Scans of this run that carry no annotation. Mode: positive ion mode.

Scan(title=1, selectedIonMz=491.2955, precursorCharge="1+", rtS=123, mzs=np.array([485.3102, 473.2554, 483.1582, 482.3810, 431.0938, 474.1739, 403.4138, 433.1478, 372.6767, 486.2802, 361.9029, 395.1401, 447.2331, 380.9674]), intensities=np.array([999, 565, 518, 294, 294, 277, 256, 173, 173, 165, 143, 132, 127, 121]))

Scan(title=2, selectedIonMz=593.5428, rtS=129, mzs=np.array([587.3598, 585.2990, 573.3260, 416.3222, 583.6897, 576.2203, 398.9551, 354.7891, 580.6833, 221.2337, 393.3903, 251.7423, 433.8239, 390.1739]), intensities=np.array([999, 711, 706, 691, 613, 524, 523, 505, 487, 470, 466, 415, 399, 397]))

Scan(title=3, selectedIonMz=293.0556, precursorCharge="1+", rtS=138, mzs=np.array([261.0314, 215.0775, 275.0145, 197.0726, 243.0270]), intensities=np.array([999, 963, 575, 399, 136]))

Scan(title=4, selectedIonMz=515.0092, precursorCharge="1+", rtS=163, mzs=np.array([186.9959, 268.9993, 104.9924]), intensities=np.array([999, 471, 330]))

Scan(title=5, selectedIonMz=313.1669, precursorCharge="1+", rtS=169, mzs=np.array([313.1639, 269.1010, 295.1866, 227.0057, 255.1218, 281.2014, 181.0724, 277.2003, 231.0986, 195.1749, 271.3078, 183.1751, 296.1479, 294.3325]), intensities=np.array([999, 584, 559, 477, 330, 263, 258, 240, 236, 148, 128, 121, 119, 119]))

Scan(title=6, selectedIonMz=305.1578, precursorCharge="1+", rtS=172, mzs=np.array([287.1219, 259.1577, 245.1720, 273.2931, 288.2756, 235.0897, 296.2697, 205.1960, 241.2587, 167.1858, 151.0787, 216.0576, 155.1873, 261.2104]), intensities=np.array([999, 414, 319, 162, 161, 147, 80, 79, 63, 61, 60, 57, 57, 56]))

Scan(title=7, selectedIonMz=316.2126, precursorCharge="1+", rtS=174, mzs=np.array([216.1486, 102.1201, 316.2107, 123.1364, 184.1872, 176.1189, 260.1858, 255.1888]), intensities=np.array([999, 967, 674, 142, 140, 134, 61, 55]))

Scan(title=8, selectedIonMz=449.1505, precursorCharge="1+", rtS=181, mzs=np.array([393.0877, 337.0250, 449.1493, 260.9934]), intensities=np.array([999, 563, 139, 104]))

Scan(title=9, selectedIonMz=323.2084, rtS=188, mzs=np.array([305.1720, 263.1785, 265.2033, 287.1151, 277.2809, 280.2422, 235.1778, 291.2684, 306.3039, 179.0878, 253.1504, 278.9220, 209.1492, 247.1820]), intensities=np.array([999, 206, 192, 152, 115, 110, 107, 107, 99, 90, 85, 71, 69, 64]))

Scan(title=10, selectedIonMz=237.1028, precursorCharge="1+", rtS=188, mzs=np.array([219.1073, 194.0685, 104.1387, 177.0792, 195.2096, 179.0818, 201.1646, 220.1053, 191.0690, 132.1299, 133.1020, 209.1350, 218.2473, 123.0873]), intensities=np.array([999, 651, 230, 149, 147, 144, 139, 119, 86, 78, 73, 69, 58, 57]))

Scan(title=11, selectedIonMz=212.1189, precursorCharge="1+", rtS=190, mzs=np.array([194.1765, 152.1980, 153.1526, 193.0956, 177.2259, 141.1886, 195.1334, 123.1513, 108.1369, 147.1516, 165.9423, 155.1617, 167.1098, 179.1173]), intensities=np.array([999, 314, 304, 302, 221, 217, 195, 178, 159, 94, 94, 86, 80, 76]))

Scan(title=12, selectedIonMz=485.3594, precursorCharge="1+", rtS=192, mzs=np.array([184.1481, 485.3636, 302.1685, 385.3607, 102.1028, 467.2528, 424.3483, 476.5403, 468.2712]), intensities=np.array([999, 987, 812, 276, 143, 99, 88, 55, 45]))

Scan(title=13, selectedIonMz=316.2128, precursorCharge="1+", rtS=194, mzs=np.array([216.0979, 299.1118, 102.0984, 176.0809, 260.2958, 184.2287, 298.0612, 219.1924]), intensities=np.array([999, 234, 157, 130, 68, 65, 51, 43]))

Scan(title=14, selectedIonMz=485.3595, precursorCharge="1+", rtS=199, mzs=np.array([302.2198, 184.1662, 102.1116, 385.2951, 424.3327, 467.3669]), intensities=np.array([999, 585, 194, 145, 103, 41]))

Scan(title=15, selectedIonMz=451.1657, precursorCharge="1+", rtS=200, mzs=np.array([395.0714, 387.1663, 433.1550, 451.1698]), intensities=np.array([999, 500, 481, 86]))

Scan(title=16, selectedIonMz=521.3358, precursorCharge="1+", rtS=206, mzs=np.array([504.2629, 485.3230, 503.2883, 463.2003]), intensities=np.array([999, 670, 123, 50]))

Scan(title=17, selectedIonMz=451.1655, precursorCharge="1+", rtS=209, mzs=np.array([395.0837, 387.1885, 433.1384]), intensities=np.array([999, 544, 442]))

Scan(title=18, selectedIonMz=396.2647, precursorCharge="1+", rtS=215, mzs=np.array([378.1729, 379.2534, 332.1318, 309.2958, 337.3709, 333.2389, 219.2115, 336.2866, 340.1325, 364.3250, 338.1742, 339.0614, 308.1561, 334.2639]), intensities=np.array([999, 789, 318, 278, 194, 177, 175, 146, 139, 126, 126, 124, 118, 105]))

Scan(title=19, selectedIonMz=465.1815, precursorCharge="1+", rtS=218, mzs=np.array([433.1277, 387.1572, 409.0695]), intensities=np.array([999, 603, 536]))

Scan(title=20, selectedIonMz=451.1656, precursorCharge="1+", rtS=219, mzs=np.array([395.1093, 387.1697, 433.1580, 331.1347]), intensities=np.array([999, 546, 453, 42]))

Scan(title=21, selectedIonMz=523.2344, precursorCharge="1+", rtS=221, mzs=np.array([465.2680, 505.1120, 506.3094, 463.1264, 464.5204, 479.1443, 393.1647, 323.0820, 517.3192, 467.1983, 421.2457, 309.1932, 451.1858, 433.3554]), intensities=np.array([999, 382, 207, 192, 98, 92, 76, 61, 57, 52, 49, 48, 46, 45]))

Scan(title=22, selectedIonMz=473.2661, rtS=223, mzs=np.array([467.3176, 455.3015, 409.2344, 456.2961, 417.2448, 410.2742, 413.1715, 267.1139, 341.1206, 415.2291, 343.2550, 385.2448, 441.3535, 369.2470]), intensities=np.array([999, 939, 674, 609, 388, 349, 316, 249, 249, 224, 212, 203, 154, 153]))

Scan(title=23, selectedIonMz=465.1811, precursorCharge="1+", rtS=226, mzs=np.array([433.1239, 387.1744, 409.1173, 331.1317]), intensities=np.array([999, 659, 411, 41]))

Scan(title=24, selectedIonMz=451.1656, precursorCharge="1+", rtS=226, mzs=np.array([395.0526, 387.1442, 433.1128]), intensities=np.array([999, 527, 480]))

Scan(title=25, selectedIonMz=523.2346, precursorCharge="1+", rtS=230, mzs=np.array([465.1380, 505.2455, 463.1711, 506.3359, 435.2325, 323.0425, 465.8333]), intensities=np.array([999, 170, 113, 85, 51, 45, 44]))

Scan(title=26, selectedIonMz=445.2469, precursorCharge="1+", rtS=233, mzs=np.array([427.1765, 429.1301, 428.2714, 436.8899, 387.2659, 357.2069, 385.1989, 255.0825, 313.2795, 413.2917, 183.1364, 414.4928, 239.1747, 295.0204]), intensities=np.array([999, 917, 550, 266, 249, 217, 175, 156, 155, 147, 143, 141, 132, 130]))

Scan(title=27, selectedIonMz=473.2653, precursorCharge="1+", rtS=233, mzs=np.array([467.3291, 455.2369, 409.1759, 425.3698, 413.0586, 456.1944, 461.8823, 454.3699, 385.0690, 417.0899, 415.2928, 327.2478, 410.2338, 414.4842]), intensities=np.array([999, 416, 362, 326, 187, 172, 123, 103, 96, 81, 71, 70, 69, 64]))

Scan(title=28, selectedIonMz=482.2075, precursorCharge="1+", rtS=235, mzs=np.array([465.2115, 464.4972, 422.1671, 404.1723, 463.3203, 450.1645]), intensities=np.array([999, 236, 54, 53, 48, 42]))

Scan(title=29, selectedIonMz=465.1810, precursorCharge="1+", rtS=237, mzs=np.array([433.1013, 387.1740, 409.0785]), intensities=np.array([999, 638, 434]))

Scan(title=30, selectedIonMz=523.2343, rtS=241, mzs=np.array([465.1843, 506.3568, 505.4295, 463.2595, 435.4098, 504.6692]), intensities=np.array([999, 260, 195, 102, 58, 55]))

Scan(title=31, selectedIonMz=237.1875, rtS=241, mzs=np.array([237.1874, 194.0968, 192.0807, 192.0083, 138.0275, 133.1708]), intensities=np.array([999, 334, 22, 16, 15, 14]))

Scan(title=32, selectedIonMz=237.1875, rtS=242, mzs=np.array([86.1077, 87.1133]), intensities=np.array([999, 597]))

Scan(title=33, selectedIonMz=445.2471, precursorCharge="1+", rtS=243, mzs=np.array([428.2893, 427.4199, 387.1265, 429.1354, 426.7076, 385.0958, 245.1096, 410.4173, 329.2040, 409.4157, 339.1068, 304.3529, 400.3357, 436.7690]), intensities=np.array([999, 729, 227, 204, 185, 144, 113, 112, 106, 101, 93, 89, 83, 77]))

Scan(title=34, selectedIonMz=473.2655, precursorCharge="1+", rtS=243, mzs=np.array([467.5229, 455.3112, 413.1051, 425.3665, 409.1856, 456.2700, 279.2888, 314.1730, 415.2746, 385.2054, 410.0852, 429.2452, 341.1997, 343.3598]), intensities=np.array([999, 349, 308, 284, 224, 149, 128, 127, 124, 122, 111, 109, 102, 94]))

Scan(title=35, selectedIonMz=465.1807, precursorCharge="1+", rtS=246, mzs=np.array([433.1321, 387.1926, 409.1220]), intensities=np.array([999, 622, 419]))

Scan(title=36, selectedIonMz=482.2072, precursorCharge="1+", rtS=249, mzs=np.array([465.1934, 464.4835]), intensities=np.array([999, 88]))

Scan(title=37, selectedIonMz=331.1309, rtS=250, mzs=np.array([331.1263, 275.0301, 174.9904, 231.0441, 83.0781, 227.0064, 180.9912, 313.1269, 101.0494]), intensities=np.array([999, 882, 609, 358, 96, 75, 70, 51, 46]))

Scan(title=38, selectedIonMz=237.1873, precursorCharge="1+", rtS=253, mzs=np.array([86.1434, 87.1199]), intensities=np.array([999, 562]))

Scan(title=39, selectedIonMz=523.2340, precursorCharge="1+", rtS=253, mzs=np.array([465.1852, 505.3014, 463.2996]), intensities=np.array([999, 114, 96]))

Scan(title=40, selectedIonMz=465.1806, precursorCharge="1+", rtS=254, mzs=np.array([433.1609, 387.2122, 409.1096, 331.1585]), intensities=np.array([999, 660, 641, 42]))

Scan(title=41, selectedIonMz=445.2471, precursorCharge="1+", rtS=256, mzs=np.array([429.0951, 427.2547, 313.2584, 428.2710, 412.2501, 357.2633, 295.0798, 385.1884, 389.2774, 426.2744, 310.2659, 269.2096, 387.1977, 312.2508]), intensities=np.array([999, 785, 316, 276, 252, 183, 145, 140, 135, 130, 123, 107, 92, 87]))

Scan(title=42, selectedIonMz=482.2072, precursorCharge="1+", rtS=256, mzs=np.array([465.1804, 409.1150, 329.2384, 233.9287, 429.7397, 461.7988, 447.2286, 141.0102, 133.0873, 443.8526, 230.9546, 100.1314, 165.0327, 143.8585]), intensities=np.array([999, 676, 370, 308, 299, 292, 281, 279, 278, 272, 270, 270, 248, 244]))

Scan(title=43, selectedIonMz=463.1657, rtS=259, mzs=np.array([407.1035, 463.1664, 351.0405, 275.0089]), intensities=np.array([999, 279, 174, 94]))

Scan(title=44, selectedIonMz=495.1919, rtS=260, mzs=np.array([439.1054, 495.1920, 369.1826]), intensities=np.array([999, 271, 129]))

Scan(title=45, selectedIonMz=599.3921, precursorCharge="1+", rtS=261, mzs=np.array([298.1919, 467.3707, 216.1019, 385.2544, 416.2414, 302.2163, 184.1636, 499.3029, 166.1397, 538.3694, 424.3135, 159.0735]), intensities=np.array([999, 753, 737, 704, 465, 304, 193, 173, 49, 47, 42, 40]))

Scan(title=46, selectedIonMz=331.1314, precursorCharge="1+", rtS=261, mzs=np.array([275.1059, 175.0176, 231.0560, 83.0902, 227.0647, 181.1030, 313.1270]), intensities=np.array([999, 683, 419, 108, 98, 62, 42]))

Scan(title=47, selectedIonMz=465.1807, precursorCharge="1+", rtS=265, mzs=np.array([433.1731, 387.1852, 409.1403, 331.1410]), intensities=np.array([999, 635, 251, 41]))

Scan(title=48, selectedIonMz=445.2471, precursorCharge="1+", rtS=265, mzs=np.array([427.0522, 429.1897, 409.4593, 385.3807, 387.0897, 255.3102, 357.1483, 169.1425, 410.0620, 415.2534, 428.3147, 307.2486, 103.1235, 341.8645]), intensities=np.array([999, 547, 224, 201, 189, 186, 163, 154, 147, 139, 135, 118, 111, 111]))

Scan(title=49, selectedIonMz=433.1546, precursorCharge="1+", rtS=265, mzs=np.array([377.0672, 320.9886, 347.0536]), intensities=np.array([999, 234, 50]))

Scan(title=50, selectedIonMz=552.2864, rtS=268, mzs=np.array([465.1434, 543.8678, 534.2909, 425.0869, 546.3401, 495.3056, 466.1209, 482.2706, 494.2957]), intensities=np.array([999, 130, 121, 67, 62, 55, 52, 46, 41]))

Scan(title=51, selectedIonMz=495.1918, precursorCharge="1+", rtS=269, mzs=np.array([439.0992, 369.1566]), intensities=np.array([999, 135]))

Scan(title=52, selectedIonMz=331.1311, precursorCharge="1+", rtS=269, mzs=np.array([275.0470, 175.0287, 231.0516, 83.0679, 227.0395, 181.0423, 101.1183]), intensities=np.array([999, 706, 395, 109, 98, 74, 56]))

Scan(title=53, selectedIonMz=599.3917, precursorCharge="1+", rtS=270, mzs=np.array([298.1783, 184.1531, 499.3341, 216.0920, 385.2581, 467.3648, 302.1696, 166.1227, 459.3559, 416.1910]), intensities=np.array([999, 514, 452, 356, 294, 200, 140, 49, 44, 42]))

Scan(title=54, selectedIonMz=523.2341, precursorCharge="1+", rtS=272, mzs=np.array([465.0810, 505.3327, 463.2731, 485.4073]), intensities=np.array([999, 70, 50, 40]))

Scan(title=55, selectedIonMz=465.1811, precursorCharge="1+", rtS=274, mzs=np.array([433.1013, 387.1572, 409.0735]), intensities=np.array([999, 679, 367]))

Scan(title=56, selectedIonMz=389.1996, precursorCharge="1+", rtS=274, mzs=np.array([333.1368, 332.1349, 389.1986, 175.0156, 277.0729, 176.0192, 331.1272, 177.0204, 232.0829]), intensities=np.array([999, 306, 133, 76, 63, 55, 55, 53, 44]))

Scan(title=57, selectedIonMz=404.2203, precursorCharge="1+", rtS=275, mzs=np.array([349.0616, 331.1187, 349.8200, 295.1033, 298.1772, 346.4205, 290.6810, 281.9184]), intensities=np.array([999, 378, 225, 215, 211, 199, 194, 172]))

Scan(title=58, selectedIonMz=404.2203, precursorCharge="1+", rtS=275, mzs=np.array([387.1529, 349.1924, 386.3758, 369.1968, 237.1319, 330.2225, 344.2696, 341.2326, 355.1940, 357.3678, 238.1179, 372.3286, 99.0571, 361.0852]), intensities=np.array([999, 182, 167, 167, 159, 121, 78, 60, 60, 54, 46, 46, 43, 41]))

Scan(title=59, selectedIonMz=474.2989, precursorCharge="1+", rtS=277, mzs=np.array([387.2074, 457.2716, 456.1570, 439.2755, 356.2482, 467.8702, 371.0995, 455.3516, 414.2492, 465.7137]), intensities=np.array([999, 506, 161, 156, 113, 67, 62, 56, 46, 45]))

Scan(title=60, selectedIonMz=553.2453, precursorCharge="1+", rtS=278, mzs=np.array([495.2233, 535.0714, 493.2517, 425.2423, 536.1555, 509.2019, 423.1877, 409.2286, 544.8941, 365.3534]), intensities=np.array([999, 192, 128, 109, 94, 67, 66, 58, 48, 47]))

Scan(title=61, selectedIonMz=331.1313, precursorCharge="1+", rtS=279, mzs=np.array([275.0919, 175.0008, 231.0677, 227.0088, 83.0985, 181.0277, 101.1359]), intensities=np.array([999, 697, 441, 96, 91, 72, 50]))

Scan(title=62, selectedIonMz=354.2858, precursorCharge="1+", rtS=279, mzs=np.array([103.0886, 175.0697, 337.1230]), intensities=np.array([999, 524, 277]))

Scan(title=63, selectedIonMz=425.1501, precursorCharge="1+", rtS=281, mzs=np.array([407.2416, 325.0065, 395.1681, 365.2069, 367.1729, 408.4060, 389.3473, 237.1223, 337.3309, 379.4677, 323.2459, 293.1011, 369.2362, 281.1834]), intensities=np.array([999, 503, 382, 335, 259, 244, 193, 159, 154, 143, 132, 125, 123, 123]))

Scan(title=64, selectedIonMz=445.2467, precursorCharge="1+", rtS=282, mzs=np.array([427.2992, 429.1554, 436.9966, 412.4505, 401.3489, 428.2645, 400.1902, 229.0894, 436.0342, 413.2771, 279.1407, 243.2744, 369.1830, 392.4010]), intensities=np.array([999, 847, 455, 448, 388, 336, 325, 324, 271, 223, 207, 197, 194, 131]))

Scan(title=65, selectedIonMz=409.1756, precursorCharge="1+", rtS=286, mzs=np.array([391.2681, 351.2501, 349.1685, 377.0401, 321.2342, 331.1201, 373.2275, 363.3263, 235.1888, 307.1970, 392.1240, 279.2083, 347.3138, 283.1156]), intensities=np.array([999, 408, 331, 250, 166, 154, 143, 133, 114, 105, 105, 94, 87, 85]))

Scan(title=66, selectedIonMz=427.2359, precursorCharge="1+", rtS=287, mzs=np.array([409.1039, 315.2725, 410.2459, 269.2339, 297.1296, 185.0793, 367.2431, 295.1740, 339.2777, 353.1119, 369.2456, 381.2767, 203.1703, 238.9698]), intensities=np.array([999, 442, 398, 351, 297, 288, 186, 168, 151, 151, 125, 116, 112, 108]))

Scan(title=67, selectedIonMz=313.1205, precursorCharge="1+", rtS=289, mzs=np.array([257.0636, 83.0662, 174.9696, 295.1383, 227.0255, 280.3222]), intensities=np.array([999, 582, 250, 107, 78, 42]))

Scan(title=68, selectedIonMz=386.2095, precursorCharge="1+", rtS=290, mzs=np.array([369.2594, 368.2604, 351.2277, 354.2765]), intensities=np.array([999, 133, 115, 41]))

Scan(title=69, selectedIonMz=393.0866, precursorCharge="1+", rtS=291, mzs=np.array([337.0049, 375.2242]), intensities=np.array([999, 68]))

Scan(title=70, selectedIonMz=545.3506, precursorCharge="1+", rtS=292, mzs=np.array([527.3025, 485.0226, 487.2061, 528.2700, 488.2375, 489.1655, 496.4480, 357.2582, 510.3524, 457.2981, 500.9987, 503.2826, 399.4191, 509.3431]), intensities=np.array([999, 839, 693, 553, 429, 426, 423, 390, 318, 296, 258, 246, 237, 227]))

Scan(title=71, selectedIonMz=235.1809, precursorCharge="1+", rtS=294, mzs=np.array([86.0898, 217.2460]), intensities=np.array([999, 101]))

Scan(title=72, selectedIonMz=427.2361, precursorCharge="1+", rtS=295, mzs=np.array([409.2349, 315.2313, 185.1245, 269.1542, 410.3334, 367.1687, 369.2738, 297.1540, 353.1736, 339.0572, 295.1149, 287.2684, 381.3862, 395.2119]), intensities=np.array([999, 912, 670, 562, 517, 449, 422, 395, 377, 372, 307, 251, 240, 168]))

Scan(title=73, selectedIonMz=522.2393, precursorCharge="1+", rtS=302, mzs=np.array([449.0931, 505.1418, 504.4473, 466.1924]), intensities=np.array([999, 439, 145, 115]))

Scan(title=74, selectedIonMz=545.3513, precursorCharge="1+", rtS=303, mzs=np.array([489.1537, 527.2316, 485.0790, 487.3181, 528.2473, 457.1941, 450.2214, 540.2396, 341.2533, 478.2370, 357.2502, 513.2969, 488.3596, 509.4539]), intensities=np.array([999, 509, 253, 214, 155, 130, 126, 109, 109, 95, 95, 93, 90, 88]))

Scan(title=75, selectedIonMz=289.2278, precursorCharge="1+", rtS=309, mzs=np.array([140.1189, 271.1711, 243.2090, 219.1774]), intensities=np.array([999, 262, 91, 55]))

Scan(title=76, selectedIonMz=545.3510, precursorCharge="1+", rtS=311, mzs=np.array([536.4681, 527.2251, 478.1446, 528.3149, 419.3457, 485.1462, 498.9777, 537.3715, 501.1846]), intensities=np.array([999, 131, 119, 88, 59, 58, 53, 49, 47]))

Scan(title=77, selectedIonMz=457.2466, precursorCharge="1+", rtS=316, mzs=np.array([439.1392, 156.1794, 397.1328, 325.1807, 440.3503, 369.2079, 267.1897, 399.1791, 413.3631, 372.1240, 398.2351, 425.3460, 383.2114, 309.1842]), intensities=np.array([999, 526, 357, 297, 273, 237, 213, 204, 199, 187, 150, 131, 129, 127]))

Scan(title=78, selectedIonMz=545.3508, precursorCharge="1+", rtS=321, mzs=np.array([527.6403, 536.0760, 499.1255, 415.3603, 331.2473, 510.3813, 503.1188, 461.0757, 445.4348, 382.4451, 221.2761, 487.1168, 300.7574, 528.6095]), intensities=np.array([999, 930, 514, 500, 396, 376, 354, 337, 325, 275, 265, 248, 228, 225]))

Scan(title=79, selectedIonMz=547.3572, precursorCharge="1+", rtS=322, mzs=np.array([530.3456, 529.2457, 487.1865, 489.2466, 503.1311, 488.2460, 417.1604, 459.2512, 473.2631, 538.1730, 169.1006, 449.1100, 269.0857, 357.1938]), intensities=np.array([999, 855, 686, 200, 155, 122, 120, 112, 103, 75, 62, 59, 52, 52]))

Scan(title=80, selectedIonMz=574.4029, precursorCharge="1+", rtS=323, mzs=np.array([557.3758, 565.3287, 565.9788, 556.4243, 539.4117, 321.9206, 514.3095]), intensities=np.array([999, 471, 129, 93, 72, 48, 47]))

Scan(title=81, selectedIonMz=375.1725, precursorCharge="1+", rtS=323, mzs=np.array([319.1104, 375.1735, 263.0477]), intensities=np.array([999, 599, 474]))

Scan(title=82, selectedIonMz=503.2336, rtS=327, mzs=np.array([447.1398, 217.0644, 353.1635, 485.2392, 486.2596]), intensities=np.array([999, 129, 103, 55, 48]))

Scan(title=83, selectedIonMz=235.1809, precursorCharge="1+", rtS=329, mzs=np.array([217.1785, 175.1884, 193.1476, 189.1927, 123.1533, 203.1112, 147.1751, 151.1572, 179.1475, 149.1694, 135.1733, 163.1141, 207.1539, 218.1897]), intensities=np.array([999, 185, 184, 179, 108, 92, 75, 62, 57, 57, 53, 48, 45, 41]))

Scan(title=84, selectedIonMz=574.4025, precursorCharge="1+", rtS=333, mzs=np.array([557.3685, 556.3065, 539.3226, 565.1687, 497.2583, 488.2817, 514.2258, 471.1250, 555.3749, 566.7391, 515.1894, 487.3394, 516.3992, 383.1185]), intensities=np.array([999, 423, 273, 168, 124, 91, 79, 76, 62, 62, 61, 61, 61, 57]))

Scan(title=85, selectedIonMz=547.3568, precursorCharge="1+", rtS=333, mzs=np.array([529.2892, 530.3105, 487.1946, 538.0911, 488.2996, 503.3578, 538.9579, 489.3289, 512.3063, 459.3279, 417.3022, 528.3430, 473.3329, 485.2891]), intensities=np.array([999, 856, 742, 373, 190, 150, 119, 85, 77, 67, 66, 65, 57, 57]))

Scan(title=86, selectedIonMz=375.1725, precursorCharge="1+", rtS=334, mzs=np.array([319.1104, 375.1736, 263.0477]), intensities=np.array([999, 612, 480]))

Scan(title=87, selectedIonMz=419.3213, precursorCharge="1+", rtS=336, mzs=np.array([192.0962, 191.0902, 209.1229, 163.1173, 162.1111, 373.3165, 190.0841, 133.0845, 372.3104]), intensities=np.array([999, 920, 670, 472, 237, 79, 66, 43, 43]))

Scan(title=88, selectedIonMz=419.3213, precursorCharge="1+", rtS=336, mzs=np.array([209.1173, 401.3305, 400.3615, 191.1150, 192.0992, 208.1853, 373.3335, 372.3336, 163.1467]), intensities=np.array([999, 262, 173, 149, 132, 123, 109, 73, 53]))

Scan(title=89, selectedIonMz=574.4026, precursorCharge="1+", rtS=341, mzs=np.array([556.4127, 557.4258, 525.1576, 539.2742, 306.7673, 521.2485, 516.3105, 351.2616]), intensities=np.array([999, 919, 56, 51, 44, 44, 43, 41]))

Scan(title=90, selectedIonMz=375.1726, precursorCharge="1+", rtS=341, mzs=np.array([319.1106, 375.1738, 263.0479]), intensities=np.array([999, 609, 472]))

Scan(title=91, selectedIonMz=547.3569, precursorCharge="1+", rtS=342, mzs=np.array([538.2241, 529.4758, 530.4547, 487.3406, 538.9970, 488.3914, 475.1104, 512.4797, 486.7029, 511.3210, 473.3183, 489.3110]), intensities=np.array([999, 520, 457, 399, 248, 102, 96, 64, 63, 52, 45, 40]))

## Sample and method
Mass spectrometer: LTQ Velos ETD
Run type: pooled QC
Method: lipidomics LC-MS/MS positive mode
Data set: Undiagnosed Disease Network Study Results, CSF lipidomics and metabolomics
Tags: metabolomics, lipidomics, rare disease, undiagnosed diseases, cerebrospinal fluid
